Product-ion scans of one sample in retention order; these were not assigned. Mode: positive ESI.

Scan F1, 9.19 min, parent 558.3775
over 25%: 234.111, 334.128, 446.255, 558.376. 5 to 25%: 175.078, 179.071, 184.096, 190.119, 191.108, 197.082, 199.091, 206.113, 209.103, 221.078, 236.125, 254.140, 274.103, 297.232, 333.212, 336.142, 388.242, 390.293, 447.251, 448.265, 476.311, 498.357, 500.367. up to 5%: 255.127.

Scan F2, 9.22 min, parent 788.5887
over 25%: 184.072, 275.234, 290.245, 291.233, 292.261, 300.288, 308.255, 574.518, 590.514. 5 to 25%: 185.132, 186.081, 245.224, 246.206, 247.245, 249.225, 257.225, 258.227, 260.234, 261.226, 262.245, 273.222, 274.255, 278.255, 282.280, 464.370, 556.508, 560.500, 608.522.

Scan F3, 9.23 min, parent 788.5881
over 25%: 184.073, 257.225, 273.221, 274.254, 282.278, 290.246, 292.254, 300.291, 308.258, 464.374, 556.508, 574.517. 5 to 25%: 231.211, 245.229, 247.242, 261.220, 272.237, 274.225, 275.235, 278.247, 291.231, 301.292, 420.341, 438.360, 465.384, 478.389, 572.502, 590.510.

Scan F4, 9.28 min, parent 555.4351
over 25%: 236.127, 391.280. 5 to 25%: 184.091, 188.111, 190.119, 191.097, 208.132, 209.134, 231.175, 237.130, 252.129, 254.137, 327.189, 371.071, 392.281, 443.293, 498.362, 538.456. up to 5%: 184.163, 197.083, 218.144, 248.249, 258.172, 304.019, 305.957, 325.200, 421.142, 455.268.

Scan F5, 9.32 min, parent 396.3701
over 25%: 175.148, 185.133, 187.149, 189.167, 201.161, 213.160, 227.180, 231.206, 242.208, 247.243, 254.200, 255.210, 285.260, 286.265, 396.367. 5 to 25%: 174.137, 179.039, 199.150, 205.189, 207.122, 207.206, 214.167, 241.196, 261.257, 312.280, 353.327, 379.322, 394.306.

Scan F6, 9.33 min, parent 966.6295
over 25%: 259.168. 5 to 25%: 260.174, 938.596. up to 5%: 168.801, 203.105, 204.115, 257.151, 271.206, 317.212, 325.258, 415.290, 527.294, 538.471, 572.452, 583.362, 583.419, 637.407, 638.408, 639.416, 669.233, 747.414, 748.413, 781.582, 874.482, 876.560, 882.635, 963.548, 963.667.

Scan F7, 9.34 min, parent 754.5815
over 25%: 184.074, 257.224, 274.251, 275.239, 556.505, 751.458. 5 to 25%: 193.195, 245.227, 255.208, 258.229, 276.242, 290.247, 291.230, 292.258, 300.286, 314.270, 338.058, 364.324, 380.314, 413.259, 558.521, 574.524, 575.522, 718.617, 736.590, 751.549, 752.459, 752.513.

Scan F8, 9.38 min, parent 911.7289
over 25%: 631.251, 781.607, 782.599, 823.642, 909.575, 911.738. 5 to 25%: 213.128, 240.123, 259.163, 275.233, 313.270, 339.286, 483.352, 524.353, 575.507, 577.515, 600.520, 601.513, 633.245, 636.474, 669.529, 783.588, 783.631, 824.645, 833.612, 893.712, 894.728, 910.175.

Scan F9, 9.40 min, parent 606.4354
over 25%: 217.122, 258.149, 276.158, 277.162, 322.164, 336.180, 364.176, 606.440. 5 to 25%: 171.117, 177.090, 183.039, 189.126, 230.172, 233.156, 235.140, 238.254, 245.117, 259.149, 266.189, 285.172, 295.203, 323.169, 382.185, 434.297, 435.287, 573.443, 603.431, 604.416.

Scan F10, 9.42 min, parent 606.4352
over 25%: 217.126, 235.133, 258.146, 276.158, 322.164, 336.182, 434.291. 5 to 25%: 190.121, 197.136, 203.074, 259.159, 265.199, 286.154, 294.167, 297.184, 318.205, 323.102, 323.174, 326.217, 337.184, 363.129, 364.174, 377.323, 435.320, 448.304, 494.311, 547.272, 603.458.

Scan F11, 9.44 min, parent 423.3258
over 25%: 423.322. 5 to 25%: 171.114, 184.114, 185.154, 187.152, 191.143, 191.186, 211.215, 213.128, 216.188, 217.199, 240.189, 265.201, 282.045, 311.270, 317.061, 331.105, 421.363. up to 5%: 228.010, 281.079, 305.275, 342.247, 407.367.

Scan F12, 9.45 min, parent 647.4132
over 25%: 587.389, 647.415. 5 to 25%: 175.118, 192.176, 223.065, 237.138, 245.122, 247.171, 250.896, 264.133, 266.106, 277.119, 281.142, 299.146, 305.115, 316.241, 333.109, 408.196, 475.260, 491.353, 513.403, 529.425, 538.328, 570.426, 588.383, 611.465, 644.426, 645.479.

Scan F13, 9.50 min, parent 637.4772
over 25%: 223.143, 229.122, 251.141, 269.151, 311.161, 353.208, 363.265, 381.274, 395.290, 423.282, 441.298, 465.329, 466.333, 553.419, 635.468, 637.484. 5 to 25%: 177.051, 179.114, 211.093, 227.141, 312.173, 329.167, 335.265, 382.274, 493.403, 525.357, 554.429, 635.426.

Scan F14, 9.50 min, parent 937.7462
over 25%: 601.517, 807.621, 849.657, 850.659, 919.734, 937.745. 5 to 25%: 217.199, 261.131, 339.288, 473.362, 531.371, 600.506, 602.511, 605.527, 617.497, 637.501, 639.420, 684.513, 685.528, 697.527, 808.619, 837.656, 851.665, 903.563, 920.736, 934.569, 935.599, 935.678.

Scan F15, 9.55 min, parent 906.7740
over 25%: 573.479, 575.503, 576.505, 577.516, 599.501, 600.512, 605.241, 606.250, 607.246, 624.250, 781.586, 886.553, 903.569, 904.566. 5 to 25%: 239.235, 265.256, 277.215, 314.279, 447.218, 574.497, 590.488, 591.497, 608.250, 625.277, 626.252, 661.306, 823.649, 885.540.

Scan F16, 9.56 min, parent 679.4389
over 25%: 239.091, 677.425, 679.433. 5 to 25%: 176.099, 188.125, 193.087, 208.132, 211.101, 215.174, 219.066, 221.083, 229.162, 237.079, 240.097, 255.086, 257.102, 281.226, 299.195, 313.164, 365.061, 559.401, 567.316, 568.317, 618.440, 619.305, 619.423, 676.472, 677.489.

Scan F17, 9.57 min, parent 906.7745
over 25%: 573.491, 575.503, 576.505, 577.512, 578.523, 599.498, 605.232, 606.242, 607.243, 615.498, 624.251, 781.591, 885.559, 886.558, 903.572, 904.559. 5 to 25%: 263.238, 277.211, 339.301, 473.245, 575.257, 589.486, 600.496, 601.511, 604.543, 624.303, 823.657, 893.729.

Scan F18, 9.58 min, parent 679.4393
over 25%: 239.090, 677.423, 679.442. 5 to 25%: 173.057, 193.086, 194.087, 199.075, 202.170, 221.081, 224.157, 237.075, 240.095, 242.199, 257.100, 281.162, 292.155, 313.163, 332.069, 367.309, 368.241, 386.128, 425.357, 479.307, 515.379, 516.318, 619.414, 644.621, 676.455.

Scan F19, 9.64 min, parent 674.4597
over 25%: 294.135, 295.142, 335.222, 672.491, 674.459. 5 to 25%: 207.136, 231.172, 235.097, 259.211, 265.138, 265.172, 265.208, 276.121, 283.147, 293.173, 327.264, 331.094, 344.179, 391.283, 416.316, 421.258, 562.333, 575.499, 592.429, 611.473, 617.408, 671.467, 672.450.

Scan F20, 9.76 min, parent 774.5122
over 25%: 184.073, 493.380, 714.496, 772.506, 774.512. 5 to 25%: 259.246, 276.270, 277.262, 288.167, 311.177, 316.137, 316.154, 316.285, 317.302, 334.165, 382.330, 515.411, 562.516, 603.544, 662.395, 693.997, 712.466, 715.496, 755.618, 771.484, 771.576, 771.645, 772.604.

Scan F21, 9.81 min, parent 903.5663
over 25%: 575.506, 577.516, 625.260, 903.569. 5 to 25%: 191.185, 243.213, 247.238, 261.221, 263.236, 313.273, 337.271, 339.284, 573.485, 576.504, 591.266, 599.505, 600.511, 601.506, 603.528, 606.246, 607.242, 608.254, 615.498, 626.272, 885.550, 886.557, 901.578, 901.614.

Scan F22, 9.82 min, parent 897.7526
over 25%: 277.211, 406.194, 539.241, 603.530, 615.505, 617.516, 897.756. 5 to 25%: 251.236, 339.293, 345.220, 370.162, 373.353, 388.177, 407.193, 533.261, 536.284, 540.245, 541.250, 601.518, 622.232, 726.637, 747.591, 783.640, 811.437, 879.772, 893.550, 894.593, 895.599.

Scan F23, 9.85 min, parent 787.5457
over 25%: 184.071, 533.417, 727.532, 787.543. 5 to 25%: 177.119, 185.075, 185.134, 187.148, 241.202, 261.219, 271.202, 306.106, 325.282, 389.133, 435.283, 436.305, 449.168, 477.346, 491.365, 507.406, 534.421, 577.511, 577.561, 675.384, 705.536, 706.547, 725.379, 728.523.

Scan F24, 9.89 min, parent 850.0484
over 25%: 808.000. 5 to 25%: 187.148, 189.166, 203.182, 299.160, 433.362, 473.322, 515.387, 549.396, 652.581, 675.990, 809.015, 846.563, 847.572. up to 5%: 199.150, 229.086, 233.224, 285.194, 313.221, 314.079, 342.055, 345.252, 513.286, 573.449, 577.525, 765.396, 809.987, 833.548.

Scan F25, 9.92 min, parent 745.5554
over 25%: 745.559. 5 to 25%: 276.268, 467.371, 473.367, 491.371, 509.383, 575.506, 633.440. up to 5%: 210.078, 220.120, 227.129, 242.068, 257.072, 287.273, 318.251, 369.076, 451.282, 465.151, 466.151, 492.367, 545.528, 605.554, 634.428, 634.465, 635.451, 708.564, 730.602, 743.532.

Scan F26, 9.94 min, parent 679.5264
over 25%: 279.134, 391.260, 465.329, 521.393, 595.467. 5 to 25%: 177.052, 201.078, 203.189, 217.102, 229.159, 233.192, 276.127, 280.127, 297.146, 307.150, 321.256, 326.231, 353.210, 392.258, 409.270, 423.359, 437.339, 483.346, 522.420, 567.407, 596.471, 677.457, 679.528.

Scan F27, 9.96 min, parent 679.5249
over 25%: 279.128, 391.252, 392.257, 483.346, 521.397, 617.350, 677.372, 677.506, 679.522. 5 to 25%: 203.181, 233.125, 251.139, 280.139, 300.305, 302.221, 308.177, 318.251, 363.269, 393.262, 409.270, 437.351, 465.340, 522.394, 523.410, 595.464, 596.467, 597.471, 621.405.

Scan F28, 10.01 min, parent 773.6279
over 25%: 299.065, 341.018, 355.069, 359.027, 371.104, 373.082, 429.087, 491.367. 5 to 25%: 184.070, 223.060, 231.171, 247.244, 268.973, 285.009, 329.122, 356.068, 360.033, 372.101, 399.332, 417.334, 435.348, 445.126, 473.366, 493.390, 515.412, 755.629, 771.557, 773.637.

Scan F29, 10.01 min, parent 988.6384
over 25%: 988.639. 5 to 25%: 189.126, 227.147, 243.209, 259.165, 307.246, 315.207, 333.223, 353.165, 375.192, 393.050, 395.173, 406.232, 419.338, 432.221, 433.213, 451.231, 517.302, 559.263, 595.478, 605.476, 613.481, 689.971, 710.464, 792.544, 871.567, 879.566, 928.626.

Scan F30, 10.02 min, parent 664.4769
over 25%: 440.229, 552.352, 553.352, 664.475. 5 to 25%: 191.122, 218.087, 218.128, 234.155, 278.138, 316.184, 324.156, 339.282, 366.165, 375.274, 380.207, 384.256, 387.116, 436.251, 441.218, 492.334, 493.319, 508.382, 511.339, 554.351, 564.429, 573.353, 576.211, 661.457.

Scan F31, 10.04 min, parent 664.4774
over 25%: 341.114, 380.206, 552.354, 553.366, 664.480. 5 to 25%: 201.032, 246.196, 277.176, 290.215, 334.217, 336.219, 337.222, 345.269, 350.148, 354.217, 369.104, 373.245, 378.188, 387.137, 394.229, 398.216, 440.221, 492.330, 506.338, 508.362, 604.469, 661.492, 662.473.

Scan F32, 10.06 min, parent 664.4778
over 25%: 552.351, 664.473. 5 to 25%: 227.199, 324.140, 334.205, 336.221, 380.219, 396.236, 440.226, 492.328, 508.365, 553.354, 662.495. up to 5%: 185.100, 261.199, 316.219, 335.199, 344.182, 372.250, 391.276, 436.268, 446.314, 446.335, 448.489, 467.334, 506.352, 605.456, 622.461.

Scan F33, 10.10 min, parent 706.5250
over 25%: 594.398, 706.524. 5 to 25%: 279.140, 288.127, 390.262, 482.275, 550.414, 595.403, 645.520. up to 5%: 208.086, 227.127, 254.275, 255.118, 264.186, 279.212, 306.149, 306.187, 324.142, 375.115, 400.244, 419.255, 427.164, 442.147, 548.397, 563.509, 573.430, 596.410, 608.232.

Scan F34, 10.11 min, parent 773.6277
over 25%: 263.239, 275.126, 399.333, 417.333, 491.377, 493.385, 773.626. 5 to 25%: 177.161, 184.072, 199.151, 219.137, 280.272, 299.063, 321.134, 389.342, 391.290, 419.365, 435.373, 473.365, 477.368, 492.376, 515.409, 571.469, 601.512, 735.604, 756.619, 757.625, 770.647.

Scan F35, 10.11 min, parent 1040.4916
over 25%: 593.269, 871.571, 872.582, 873.575. 5 to 25%: 217.105, 227.202, 255.233, 265.197, 315.182, 366.207, 422.361, 457.346, 533.252, 583.539, 589.465, 592.263, 594.278, 595.274, 683.489, 697.869, 703.301, 714.506, 873.794, 888.511. up to 5%: 329.211, 509.244, 551.451, 566.367.

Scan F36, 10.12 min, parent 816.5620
over 25%: 533.419, 816.557. 5 to 25%: 265.111, 283.113, 284.119, 323.108, 362.163, 534.422, 604.532, 756.549, 814.540. up to 5%: 195.136, 219.098, 263.088, 265.253, 300.130, 302.127, 325.123, 380.170, 395.230, 441.370, 515.405, 535.438, 603.545, 691.501, 731.523, 757.544, 765.509.

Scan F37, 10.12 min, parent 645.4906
over 25%: 177.087, 193.118, 265.175, 309.204, 337.234. 5 to 25%: 171.116, 190.121, 191.183, 194.118, 204.187, 217.108, 266.179, 277.209, 286.145, 310.208, 313.265, 322.173, 338.249, 353.263, 355.240, 377.310, 378.230, 397.289, 469.348, 470.343, 490.345, 559.398, 560.392.

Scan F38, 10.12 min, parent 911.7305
over 25%: 781.591, 782.609, 893.717, 907.563, 908.568, 911.739. 5 to 25%: 309.129, 365.111, 377.168, 454.240, 463.366, 506.219, 551.267, 575.500, 576.509, 599.498, 600.509, 601.519, 613.479, 639.458, 671.510, 739.565, 784.612, 799.643, 814.630, 871.567, 908.620, 909.567.

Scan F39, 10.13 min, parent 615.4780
over 25%: 177.088, 193.120, 309.203, 337.232, 469.352. 5 to 25%: 178.090, 194.118, 209.150, 237.144, 265.174, 338.241, 470.359, 597.445. up to 5%: 225.147, 235.172, 239.055, 251.133, 304.118, 310.207, 325.228, 353.216, 353.261, 354.259, 443.310, 497.381, 498.391, 570.467, 615.483.

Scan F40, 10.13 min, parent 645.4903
over 25%: 177.089, 193.119, 265.175, 309.200, 337.236. 5 to 25%: 178.092, 185.089, 194.125, 237.145, 239.142, 245.114, 255.229, 266.181, 286.145, 304.154, 309.336, 310.204, 325.235, 340.293, 378.223, 406.215, 424.226, 425.320, 464.305, 469.342, 470.365, 551.387, 574.472.

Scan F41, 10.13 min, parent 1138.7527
over 25%: 563.229, 619.284, 675.352, 729.293, 730.296, 731.410, 732.414, 785.350, 786.360, 841.414, 843.540, 1138.752. 5 to 25%: 564.230, 620.291, 621.298, 637.308, 676.342, 676.382, 677.358, 731.299, 787.361, 787.484, 823.396, 842.416, 844.536, 897.479, 898.458, 954.539.

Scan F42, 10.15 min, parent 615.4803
over 25%: 177.089, 193.118, 337.236, 469.345. 5 to 25%: 175.142, 178.092, 194.125, 195.059, 197.080, 199.106, 241.070, 251.134, 309.206, 325.237, 338.237, 488.420, 569.465, 597.440, 613.434. up to 5%: 187.103, 189.162, 224.059, 304.085, 353.264, 357.210, 429.349, 582.390, 598.465.

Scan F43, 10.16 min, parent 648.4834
over 25%: 177.089, 190.122, 217.105, 265.180, 276.151, 286.145, 304.156, 350.159, 378.227, 379.229, 406.224, 490.349. 5 to 25%: 203.104, 234.079, 235.132, 245.117, 258.145, 266.179, 287.148, 305.150, 322.161, 332.151, 332.225, 338.237, 360.213, 424.229, 434.294, 518.339.

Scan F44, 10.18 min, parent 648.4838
over 25%: 240.138, 245.120, 286.147, 304.151, 322.163, 333.150, 378.223, 406.222, 434.288, 490.359. 5 to 25%: 177.083, 190.124, 193.120, 217.105, 218.112, 227.104, 244.133, 276.154, 281.150, 305.155, 332.218, 351.157, 360.227, 379.233, 407.224, 435.291, 492.343, 648.477.

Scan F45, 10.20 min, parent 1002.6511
over 25%: 1002.649. 5 to 25%: 186.101, 201.174, 221.128, 227.173, 227.201, 230.213, 245.112, 349.154, 355.070, 373.165, 401.263, 404.208, 405.210, 410.961, 439.255, 520.056, 520.368, 723.536, 831.580, 871.580, 941.656, 942.625, 943.621, 999.683, 1000.715. up to 5%: 241.194, 371.106.

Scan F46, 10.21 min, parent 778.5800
over 25%: 778.579. 5 to 25%: 775.530, 776.551. up to 5%: 183.142, 184.070, 189.164, 219.120, 220.138, 233.207, 243.937, 244.140, 262.241, 312.243, 317.221, 319.258, 381.305, 390.246, 417.334, 465.157, 473.439, 492.373, 495.309, 498.302, 562.367, 693.994, 715.494, 719.553, 774.634.

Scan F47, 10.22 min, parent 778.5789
over 25%: 778.580. up to 5%: 184.072, 190.047, 198.005, 211.143, 239.181, 259.199, 261.107, 287.177, 318.274, 355.069, 367.263, 410.296, 429.368, 440.194, 476.375, 477.147, 477.300, 493.376, 617.529, 694.007, 720.566, 761.567, 774.624, 775.524, 775.626, 776.538, 776.572.

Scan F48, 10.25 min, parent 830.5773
over 25%: 830.575. 5 to 25%: 334.161, 335.168, 491.368, 770.553, 828.559. up to 5%: 184.070, 275.221, 288.158, 293.099, 297.133, 321.214, 330.081, 332.159, 339.280, 401.159, 429.279, 480.445, 492.364, 493.376, 533.426, 658.426, 718.451, 719.450, 768.532, 769.537, 771.551, 773.555.

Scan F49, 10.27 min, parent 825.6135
over 25%: 334.165, 352.179. 5 to 25%: 283.117, 288.160, 304.160, 306.172, 332.151, 333.149, 335.166, 353.180, 768.517, 821.536. up to 5%: 249.112, 289.158, 295.124, 311.108, 316.153, 317.160, 351.159, 391.209, 446.291, 496.218, 549.355, 614.451, 762.504, 807.613, 822.536, 823.565.

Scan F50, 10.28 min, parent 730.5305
over 25%: 239.092, 294.136, 391.281, 477.318, 730.523. 5 to 25%: 193.086, 205.084, 211.098, 212.098, 221.081, 237.076, 240.100, 255.099, 257.098, 276.117, 295.137, 299.113, 312.144, 347.174, 365.201, 369.229, 392.278, 478.324, 552.542, 558.365, 618.384, 728.505, 728.531.

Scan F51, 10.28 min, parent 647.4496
over 25%: 535.323, 647.444. 5 to 25%: 171.113, 181.169, 193.043, 211.059, 213.076, 214.083, 229.071, 247.170, 286.146, 287.203, 294.135, 304.160, 363.175, 395.259, 423.199, 424.261, 425.206, 456.336, 490.324, 536.319, 537.339, 538.345, 587.427, 588.437, 644.486, 645.484.

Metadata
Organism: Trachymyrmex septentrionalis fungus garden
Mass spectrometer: maXis
Method: C18 reversed phase, ESI, maXis Q-TOF
Material: fungus garden
Extract: dichloromethane/methanol
Dataset: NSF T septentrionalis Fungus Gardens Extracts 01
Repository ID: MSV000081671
